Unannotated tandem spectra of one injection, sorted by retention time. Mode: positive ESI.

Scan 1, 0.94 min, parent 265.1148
m/z|norm. int.
120.0535|10
136.0370|4
146.0360|10
177.0559|22
178.0639|100
179.0664|9
188.0507|11
205.0884|7
206.0973|62
207.1003|6
265.1146|33

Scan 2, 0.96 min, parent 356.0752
m/z|norm. int.
95.0303|13
97.9762|9
109.0478|38
110.0554|16
122.0441|11
123.0518|6
127.0064|46
134.0464|8
136.0617|47
137.0692|58
138.0773|59
139.0075|49
141.0235|11
145.0192|8
151.0083|8
152.0946|9
167.0287|10
168.0369|89
169.0416|8
201.0943|6
217.0372|5
228.1074|100
229.0374|5
229.1099|12
233.0686|5
237.0892|19
242.1240|7
243.1309|6
246.0653|9
255.1010|32
261.0892|54
262.0926|7
276.1137|93
277.1163|10
314.1781|19
356.0751|18

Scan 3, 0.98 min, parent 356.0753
m/z|norm. int.
82.0332|6
95.0302|13
97.9765|8
109.0476|38
110.0551|18
122.0446|12
127.0063|39
134.0457|8
136.0618|45
137.0694|56
138.0774|56
139.0074|50
141.0233|11
145.0193|7
151.0089|8
152.0943|7
166.0212|5
167.0294|10
168.0370|83
169.0417|8
186.0804|5
199.0781|6
217.0370|5
228.1074|100
229.1106|13
237.0891|14
242.1240|8
243.1309|7
246.0658|8
255.1008|24
261.0895|51
262.0921|6
276.1139|88
277.1162|9
314.1776|15
356.0746|20

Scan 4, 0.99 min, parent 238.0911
m/z|norm. int.
103.0256|5
105.0412|19
115.0268|4
117.0300|11
119.0453|6
120.0536|8
130.0390|18
132.0551|100
133.0584|8
135.0550|7
192.0818|33

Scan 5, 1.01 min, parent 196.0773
m/z|norm. int.
70.0306|5
77.0067|4
79.0214|4
91.0239|15
93.0395|3
95.0302|4
97.0474|3
98.0399|6
103.0253|9
105.0407|13
107.0211|12
108.0285|11
109.0365|6
110.0334|4
117.0300|5
118.0140|11
118.0377|75
119.0450|18
120.0526|4
121.0376|51
123.0282|11
123.0540|10
133.0392|37
134.0359|3
135.0433|26
135.0643|5
137.0340|11
138.0304|8
149.0836|3
150.0670|100
151.0647|18
161.0372|8
179.0612|13

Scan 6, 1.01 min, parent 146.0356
m/z|norm. int.
53.0827|3
84.0122|18
84.0503|4
86.0655|4
89.0083|9
90.0160|4
91.0237|100
115.0266|25
116.0307|11
117.0299|78
118.0374|70
119.0420|8
128.0317|4
129.0189|4
142.0402|10
143.0484|31
144.0557|38
146.0335|5

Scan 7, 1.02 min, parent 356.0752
m/z|norm. int.
82.0325|5
95.0302|16
97.9764|8
109.0479|37
110.0551|17
122.0445|12
123.0520|5
126.0099|5
127.0062|25
134.0459|9
136.0616|51
137.0693|54
138.0773|52
139.0073|48
141.0233|13
151.0087|10
152.0947|9
166.0212|6
167.0287|9
168.0367|79
169.0419|8
199.0787|5
201.0939|6
228.1073|100
229.1099|13
237.0893|7
242.1238|9
243.1316|6
246.0654|7
255.1011|12
261.0894|50
262.0922|7
276.1136|83
277.1167|10
314.1780|8
356.0746|19

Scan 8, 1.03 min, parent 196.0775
m/z|norm. int.
77.0054|6
79.0234|5
91.0231|22
93.0392|5
95.0307|3
98.0409|5
103.0253|17
105.0406|15
107.0208|14
108.0294|6
109.0362|7
117.0299|7
118.0148|15
118.0377|59
119.0443|18
121.0378|45
123.0278|7
123.0519|9
133.0390|32
134.0361|6
135.0426|35
137.0344|14
138.0308|6
146.0093|4
150.0675|100
151.0659|13
161.0368|9
179.0608|10

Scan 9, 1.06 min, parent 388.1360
m/z|norm. int.
109.0479|14
110.0559|10
116.0436|3
127.0074|5
136.0510|5
136.9918|5
146.0361|3
151.0085|3
161.0477|5
167.0289|5
168.0369|100
169.0430|13
170.0329|4
182.0532|8
183.0618|72
184.0675|14
185.0766|5
188.0499|5
212.1103|4
225.1090|3
226.1169|24
227.1190|4
230.1222|27
258.0916|49
259.0955|11
273.1157|7
283.0981|4
307.1526|9
355.1775|8
373.1107|17
388.1367|35

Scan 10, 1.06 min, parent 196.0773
m/z|norm. int.
79.0224|5
91.0235|17
94.0101|3
98.0418|3
103.0249|12
105.0405|13
106.0360|3
107.0204|17
107.0448|3
108.0293|10
109.0359|3
117.0301|10
118.0156|10
118.0373|58
119.0438|15
121.0375|48
122.0422|3
123.0279|4
123.0535|10
133.0387|22
134.0399|4
135.0425|39
137.0344|11
138.0295|7
146.0115|3
150.0676|100
151.0654|8
161.0371|5
179.0608|4

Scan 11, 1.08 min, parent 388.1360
m/z|norm. int.
109.0479|15
110.0550|10
116.0420|3
126.0097|5
136.0506|4
136.9904|3
167.0289|3
168.0372|100
169.0414|13
170.0352|4
182.0540|7
183.0619|65
184.0668|14
185.0745|5
188.0505|3
226.1168|24
227.1213|5
230.1225|23
258.0907|46
259.0966|11
273.1147|6
307.1524|5
373.1108|13
388.1354|40

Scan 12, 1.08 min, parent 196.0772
m/z|norm. int.
70.0292|4
79.0214|5
91.0245|14
93.0396|4
95.0300|7
98.0408|4
103.0247|13
105.0402|10
106.0362|3
107.0214|16
108.0292|9
109.0359|6
117.0288|5
118.0141|13
118.0376|76
119.0440|16
121.0374|47
122.0410|5
123.0538|11
133.0389|36
134.0361|4
135.0416|29
135.0692|8
136.9932|3
137.0352|10
138.0304|4
146.0110|3
150.0676|100
151.0707|7
151.0998|3
161.0368|8

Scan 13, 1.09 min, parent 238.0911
m/z|norm. int.
91.0233|4
103.0250|6
105.0412|22
115.0258|4
117.0295|14
118.0385|3
119.0458|8
120.0511|3
130.0401|12
131.0413|3
132.0551|100
133.0576|6
135.0548|4
192.0816|30
193.0837|4
198.0550|3
206.0971|6

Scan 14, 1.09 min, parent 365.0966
m/z|norm. int.
86.0642|6
98.9450|5
110.0433|12
118.0385|4
119.0214|4
120.0533|4
125.9970|14
128.0467|5
132.0547|5
136.0358|11
142.0621|3
146.0362|8
154.0285|4
156.0559|6
162.0542|6
166.0605|5
169.0468|4
183.0609|6
184.0702|8
185.0784|36
186.0223|6
186.0809|5
188.0506|12
203.0331|38
204.0613|5
205.0371|5
205.0744|7
217.0323|4
229.0788|4
232.0284|9
244.1107|4
245.0608|4
258.0976|8
260.0892|4
262.0497|6
365.0950|100

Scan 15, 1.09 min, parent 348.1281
m/z|norm. int.
86.0658|7
91.0231|26
110.0423|5
116.0452|3
119.0221|24
120.0534|7
120.9832|4
125.0433|4
125.9983|46
127.0055|31
127.9964|3
128.0437|4
135.0509|6
136.0520|5
141.9921|5
146.0370|4
148.9962|4
157.0437|4
168.0390|3
170.0539|7
182.0571|4
183.0696|19
184.0751|9
185.0784|100
186.0811|12
187.0763|6
188.0553|4
202.0265|4
216.0948|17
217.0631|9
230.0721|3
245.0580|75
246.0582|7
247.0624|4
261.0527|9
304.1359|21

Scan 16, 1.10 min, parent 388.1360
m/z|norm. int.
109.0481|13
110.0553|7
116.0435|4
136.9917|4
151.0081|3
167.0288|4
168.0370|100
169.0419|15
170.0340|4
182.0552|9
183.0621|70
184.0669|13
185.0741|4
226.1167|25
227.1195|4
230.1218|22
258.0916|46
259.0963|11
260.0908|3
273.1165|7
307.1539|5
355.1793|5
373.1114|14
388.1362|36

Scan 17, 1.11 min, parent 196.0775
m/z|norm. int.
77.0066|4
79.0208|11
91.0239|20
93.0392|5
94.0104|4
94.0358|7
95.0300|3
97.0471|3
98.0415|4
103.0252|12
105.0403|14
106.0360|4
107.0208|18
107.0430|3
108.0281|7
109.0360|5
118.0140|13
118.0375|59
119.0445|18
121.0377|51
123.0541|8
124.9896|3
133.0396|27
134.0367|8
135.0422|29
135.0658|10
136.0491|4
137.0348|12
137.0807|3
138.0308|5
150.0676|100
151.0712|9
152.0919|5
161.0382|4
163.0629|4
168.0383|4

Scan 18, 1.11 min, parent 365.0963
m/z|norm. int.
86.0643|4
96.0164|4
110.0433|9
118.0375|7
120.0532|6
124.0270|3
125.9977|6
127.0070|8
128.0462|7
129.0752|4
130.0239|4
130.0390|7
132.0745|4
136.0473|5
144.0570|9
146.0373|3
167.0965|4
168.0463|4
169.0441|4
175.0940|4
183.0638|7
184.0702|5
185.0771|29
186.0861|6
188.0498|5
203.0329|46
204.0372|5
205.0351|4
226.0897|4
229.0778|5
231.0163|4
232.0324|4
245.0601|5
249.0410|4
271.1032|4
365.0971|100

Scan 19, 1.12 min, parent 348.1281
m/z|norm. int.
91.0229|15
119.0225|26
120.9834|3
124.9929|4
125.9980|43
127.0059|21
128.0425|5
132.0164|3
136.0580|4
141.9951|5
158.0768|3
168.0388|6
183.0706|18
184.0750|12
185.0774|100
186.0806|15
187.0760|5
203.0223|3
216.0966|15
217.0622|11
234.1295|3
245.0581|60
246.0629|5
247.0592|3
261.0541|8
289.0492|4
304.1350|20
305.1420|6

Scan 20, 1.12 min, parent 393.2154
m/z|norm. int.
86.0663|4
116.0428|9
127.0103|4
128.0798|6
138.0299|4
150.0679|22
161.0450|5
164.0849|27
170.0952|5
180.0804|5
182.0964|5
184.0734|7
188.0489|4
194.0603|3
194.0965|6
196.1124|5
198.0929|10
210.0939|7
212.1105|19
213.1124|4
216.1050|27
229.1371|7
230.1220|100
231.1253|11
240.1053|4
242.0861|8
248.1349|6
258.1205|4
307.1538|31
308.1593|6
309.1685|39
310.1713|7
339.1792|8
355.1766|17
357.1948|7
373.1857|7

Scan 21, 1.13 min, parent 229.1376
m/z|norm. int.
70.0314|17
72.0476|10
82.0332|15
86.0649|21
94.0342|4
95.0297|6
99.9923|3
109.0480|33
110.0553|42
116.0433|50
123.9845|3
124.9902|5
126.0104|5
127.0066|15
134.0464|13
135.0500|4
136.9908|7
141.0230|15
151.0079|13
158.0490|3
160.0632|4
166.0216|9
168.0369|100
169.0419|14
174.0827|3
183.0611|46
184.0653|7
185.0623|4
186.0691|3
190.0778|3
201.0940|10
202.1023|10
215.0198|7
216.0277|4
217.0375|4
226.0922|4

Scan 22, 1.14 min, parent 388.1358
m/z|norm. int.
109.0478|14
110.0562|5
126.0103|4
136.9910|4
151.0096|5
167.0293|6
168.0368|100
169.0424|13
170.0340|4
182.0550|6
183.0620|68
184.0675|12
185.0578|4
185.0771|4
212.1094|3
226.1167|21
227.1194|4
230.1213|22
240.1318|4
258.0908|42
259.0959|13
260.0917|3
273.1148|6
307.1546|6
355.0990|3
355.1756|6
373.1100|16
374.1133|3
388.1355|46

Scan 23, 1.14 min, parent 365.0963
m/z|norm. int.
84.0499|3
86.0658|3
98.9468|5
110.0439|7
112.0104|5
119.0203|3
120.0522|4
125.9971|4
127.0056|5
129.0756|3
136.0371|7
144.0565|7
146.0341|3
156.0547|3
168.0376|5
171.0344|3
180.0399|4
181.0756|4
183.0618|4
185.0767|39
186.0831|3
187.0704|3
192.0141|3
202.0685|4
203.0341|32
204.0355|5
217.0608|4
217.0891|3
226.0926|5
233.0492|3
244.0974|5
245.0553|7
259.0745|4
304.1294|7
321.1721|3
365.0979|100

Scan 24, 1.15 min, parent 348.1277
m/z|norm. int.
86.0656|5
91.0240|22
98.9839|3
110.0416|4
119.0218|24
120.9841|4
125.9982|56
127.0054|27
135.0545|3
141.9963|5
143.0933|3
168.0374|4
169.0434|4
170.0506|4
183.0698|19
184.0771|9
185.0773|100
186.0791|5
187.0704|3
216.0938|17
217.0610|12
245.0584|76
246.0629|11
247.0568|4
261.0544|8
304.1355|20
346.1569|3

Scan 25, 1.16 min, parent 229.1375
m/z|norm. int.
70.0310|18
72.0471|9
82.0335|14
86.0651|24
95.0296|6
96.0257|4
109.0477|36
110.0551|42
116.0428|40
123.9834|5
124.9896|7
126.0108|5
127.0057|12
134.0456|13
136.9910|6
137.9978|4
141.0228|15
150.0132|4
151.0088|11
160.0633|4
166.0210|8
167.0284|3
168.0369|100
169.0428|13
174.0839|5
183.0612|47
184.0673|7
187.0740|4
187.1021|4
190.0784|4
201.0944|10
202.1007|9
215.0211|7
216.0266|5
217.0366|5
226.0924|4

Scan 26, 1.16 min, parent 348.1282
m/z|norm. int.
72.0469|5
91.0233|12
119.0215|19
125.9985|43
127.0048|15
128.0429|4
141.9938|6
146.0371|6
157.0416|5
169.0468|4
170.0542|3
183.0692|20
184.0746|11
185.0777|100
186.0804|10
187.0735|5
216.0951|15
217.0606|13
245.0579|58
246.0626|6
247.0506|3
261.0548|5
304.1351|17

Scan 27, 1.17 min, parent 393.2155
m/z|norm. int.
86.0648|8
96.0153|4
116.0434|7
150.0669|11
156.0478|5
164.0845|18
170.0557|4
180.0807|8
182.0970|8
184.0721|7
188.0498|5
194.0985|10
196.1119|8
198.0928|10
210.0950|5
212.1096|21
213.1183|5
216.1044|27
217.1103|4
229.1361|5
230.1210|100
231.1253|14
231.1507|4
242.0850|8
248.1329|6
258.1185|5
307.1513|30
308.1561|5
309.1694|45
310.1705|8
311.1836|5
339.1819|8
355.1758|25
356.1824|4
357.1913|12
373.1856|7

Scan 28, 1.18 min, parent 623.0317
m/z|norm. int.
287.9321|6
289.9300|6
331.9431|8
349.9525|4
351.9494|9
353.9464|4
393.9629|22
413.9713|14
415.9658|15
416.9576|4
455.9821|15
457.9789|7
475.9873|15
477.9852|31
540.0038|89
541.0074|9
558.0156|30
623.0310|100

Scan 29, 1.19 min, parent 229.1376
m/z|norm. int.
70.0312|14
72.0470|12
82.0330|8
86.0649|20
95.0298|8
96.0260|5
109.0474|39
110.0554|41
116.0429|38
120.0278|4
124.9897|8
126.0102|7
127.0064|17
134.0455|15
136.0615|7
136.9916|5
137.9984|5
141.0231|14
151.0086|10
158.0474|6
166.0219|9
168.0368|100
169.0427|15
170.0342|4
174.0830|4
183.0609|51
184.0655|5
185.0632|4
190.0797|4
201.0932|9
202.1026|11
215.0213|8
216.0290|5
217.0351|4
226.0914|4
227.0999|4

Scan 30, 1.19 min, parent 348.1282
m/z|norm. int.
91.0235|15
119.0219|20
120.0538|3
124.9929|4
125.9981|37
127.0058|23
157.0425|3
183.0708|14
184.0748|6
185.0772|100
186.0808|10
187.0744|5
216.0949|14
217.0630|10
245.0584|56
246.0629|5
247.0538|6
261.0534|8
304.1354|17

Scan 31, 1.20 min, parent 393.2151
m/z|norm. int.
86.0651|5
98.0667|4
116.0440|12
127.0087|5
128.0811|4
138.0296|5
146.0352|4
150.0679|24
156.0463|4
161.0468|5
164.0840|20
168.0811|6
170.0582|6
180.0817|8
182.0967|7
184.0729|6
194.0643|4
194.0982|9
198.0956|8
210.0961|8
212.1090|23
216.1064|27
229.1386|4
230.1214|100
231.1263|10
231.1531|4
242.0863|6
307.1539|28
308.1536|7
309.1687|50
310.1754|6
339.1808|12
355.1784|27
356.1777|6
357.1925|12
373.1866|7

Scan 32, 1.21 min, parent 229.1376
m/z|norm. int.
70.0317|12
72.0471|13
82.0332|11
86.0648|19
95.0292|4
109.0473|37
110.0552|40
116.0431|35
120.0296|4
123.9828|5
124.9909|8
126.0097|6
127.0062|16
134.0453|15
136.0609|5
136.9923|6
141.0233|16
151.0080|10
156.0337|4
158.0468|4
160.0651|4
166.0213|8
167.0283|4
168.0369|100
169.0426|16
170.0350|3
174.0834|3
183.0609|43
184.0647|7
185.0618|3
187.0788|4
196.0887|3
201.0948|12
202.1016|7
215.0202|8
216.0281|5

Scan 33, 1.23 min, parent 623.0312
m/z|norm. int.
287.9327|4
289.9319|4
331.9444|8
351.9486|4
393.9646|13
413.9700|13
415.9651|10
455.9801|16
457.9816|5
475.9912|14
477.9842|34
478.9767|4
540.0044|83
541.0060|9
558.0153|27
559.0220|4
621.3828|5
623.0309|100

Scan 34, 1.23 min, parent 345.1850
m/z|norm. int.
72.0472|11
84.0491|5
86.0659|8
91.0227|8
110.0423|5
119.0220|12
120.9833|4
125.9980|24
127.0063|15
128.0454|4
129.0762|14
130.0608|4
141.0415|4
143.0929|12
147.0892|4
154.0647|4
156.0514|5
157.0745|5
171.0928|10
183.0686|15
184.0708|5
185.0774|100
186.0800|7
187.0514|8
199.0495|4
216.0924|13
217.0624|14
226.0904|15
228.1195|5
229.0682|4
229.1334|4
234.1266|28
245.0577|81
246.0635|5
261.0555|6
304.1346|37

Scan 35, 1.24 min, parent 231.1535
m/z|norm. int.
70.0319|10
72.0470|31
82.0328|12
86.0652|17
95.0301|9
109.0476|36
110.0552|44
116.0431|28
124.9903|8
126.0107|6
127.0060|17
134.0460|14
136.0613|5
136.9921|7
137.9988|5
141.0233|14
151.0090|11
158.0477|5
160.0624|4
166.0206|7
167.0284|4
168.0366|100
169.0421|12
170.0353|5
174.0899|5
183.0617|40
184.0667|7
185.0613|5
186.0705|5
190.0779|10
201.0943|8
202.1009|9
215.0210|8
216.0257|5
217.0361|4
228.1085|4

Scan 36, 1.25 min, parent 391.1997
m/z|norm. int.
86.0643|4
116.0442|9
150.0677|22
161.0478|11
164.0846|18
168.0371|19
169.0408|7
180.0803|8
182.0956|9
183.0635|15
184.0701|12
185.0772|11
186.0698|8
188.0506|6
194.0965|5
198.0943|8
210.0948|8
212.1103|22
216.1048|28
229.1379|7
230.1217|100
231.1260|9
242.0863|4
244.0788|5
248.1335|5
258.0908|4
259.0945|4
307.1540|35
308.1567|9
309.1687|33
310.1698|4
337.1680|5
339.1828|6
355.1750|29
357.1920|7
373.1856|9

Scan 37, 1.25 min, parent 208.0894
m/z|norm. int.
93.0400|3
103.0252|25
104.0279|4
105.0405|4
107.0217|4
118.0358|4
120.0536|100
121.0548|9
131.0220|4
145.0519|9
159.0676|4
160.0727|10
162.0804|14
166.0647|3
178.0218|5
188.0701|7
192.0383|8
193.0469|7
208.0881|5

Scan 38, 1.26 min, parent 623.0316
m/z|norm. int.
289.9273|5
331.9428|8
351.9500|6
373.9577|4
393.9621|15
413.9691|9
415.9660|10
455.9819|13
457.9804|5
475.9896|15
477.9859|33
478.9871|5
540.0037|79
541.0082|11
558.0150|24
623.0309|100

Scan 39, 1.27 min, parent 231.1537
m/z|norm. int.
70.0311|11
72.0475|32
82.0329|14
86.0650|18
95.0308|6
109.0477|42
110.0552|43
116.0430|21
123.9828|6
124.9897|7
126.0097|6
127.0061|19
134.0457|13
136.0610|5
136.9910|8
137.9991|4
141.0235|17
151.0090|12
160.0634|5
166.0210|9
168.0368|100
169.0414|17
170.0359|5
170.0485|4
174.0822|5
183.0614|38
184.0676|7
185.0629|4
186.0704|5
201.0942|9
202.1004|6
212.0752|4
215.0214|7
216.0282|4
217.0354|6
228.1068|5

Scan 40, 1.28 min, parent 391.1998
m/z|norm. int.
86.0660|6
116.0424|11
128.0798|5
150.0680|20
161.0490|11
164.0847|15
168.0378|19
169.0406|10
180.0812|6
182.0969|6
183.0654|19
184.0680|14
185.0767|11
186.0669|5
194.0963|9
198.0918|11
210.0939|10
212.1096|24
216.1058|29
229.1391|6
230.1224|100
231.1245|16
242.0856|9
248.1310|8
258.0912|6
259.0944|6
287.0828|7
307.1537|46
308.1567|8
309.1696|34
339.1811|12
355.1761|26
356.1841|5
357.1912|6
373.1868|8
389.1360|7

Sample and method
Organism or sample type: Ampulloclitocybe clavipes
Instrument: impact HD
Sample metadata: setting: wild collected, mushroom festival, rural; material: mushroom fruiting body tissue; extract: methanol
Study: Mount Pisgah Mushrooms 2019 Samples
